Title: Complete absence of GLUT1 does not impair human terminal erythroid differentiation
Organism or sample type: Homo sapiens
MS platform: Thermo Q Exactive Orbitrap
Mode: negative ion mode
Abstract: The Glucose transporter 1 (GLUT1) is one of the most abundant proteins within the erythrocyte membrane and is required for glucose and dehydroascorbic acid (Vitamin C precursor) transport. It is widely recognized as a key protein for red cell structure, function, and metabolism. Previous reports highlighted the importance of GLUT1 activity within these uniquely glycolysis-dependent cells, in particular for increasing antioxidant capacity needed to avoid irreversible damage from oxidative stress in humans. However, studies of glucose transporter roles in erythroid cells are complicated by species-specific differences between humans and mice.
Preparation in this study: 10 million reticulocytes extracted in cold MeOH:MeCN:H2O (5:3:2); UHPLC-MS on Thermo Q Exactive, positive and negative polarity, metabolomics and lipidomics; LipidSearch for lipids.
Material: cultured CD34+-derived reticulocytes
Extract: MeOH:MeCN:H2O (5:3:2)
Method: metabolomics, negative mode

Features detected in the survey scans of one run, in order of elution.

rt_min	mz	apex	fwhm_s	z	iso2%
1.87	446.2283	6.2e3	6	-	-
1.87	375.2574	5.4e3	9	-	-
1.87	297.2433	5.0e3	10	-	-
1.87	558.3301	4.3e3	6	-	-
1.87	157.0494	3.9e3	10	-	-
1.87	72.9915	3.5e3	9	-	-
1.88	345.0496	6.0e4	8	1	12
1.88	136.0390	4.2e4	2	-	-
1.88	554.3459	3.0e4	4	1	-
1.88	271.1087	2.7e4	2	-	-
1.88	608.3181	2.4e4	4	1	-
1.88	263.1284	1.3e4	2	-	-
1.88	349.2038	1.3e4	7	-	-
1.88	612.2606	1.1e4	3	-	-
1.88	598.2893	7.3e3	2	-	-
1.88	624.2920	7.0e3	2	-	-
1.88	341.1603	6.9e3	5	-	-
1.88	337.0174	5.9e3	7	-	-
1.89	253.1442	5.6e4	3	-	-
1.89	530.3014	3.4e4	3	1	33
1.89	151.0388	2.5e4	4	-	-
1.89	480.3091	2.3e4	5	1	-
1.89	335.0210	1.3e4	6	-	-
1.89	353.1606	9.2e3	2	-	-
1.89	309.1530	9.0e3	2	-	-
1.89	373.2414	7.8e3	14	-	-
1.89	273.1705	6.7e3	2	-	-
1.89	371.0840	6.6e3	7	-	-
1.89	88.0024	6.0e3	9	-	-
1.89	375.1576	5.7e4	2	-	-
1.89	333.1353	4.6e4	2	-	-
1.89	239.0667	4.3e4	2	-	-
1.89	568.3618	3.9e4	9	1	-
1.89	209.1539	3.7e4	2	-	-
1.89	619.2887	2.9e4	2	-	-
1.89	365.1402	2.7e4	2	-	-
1.89	385.1870	2.5e4	2	-	-
1.89	350.1252	2.5e4	2	-	-
1.89	557.3201	1.9e4	4	-	-
1.89	311.1501	9.5e3	3	-	-
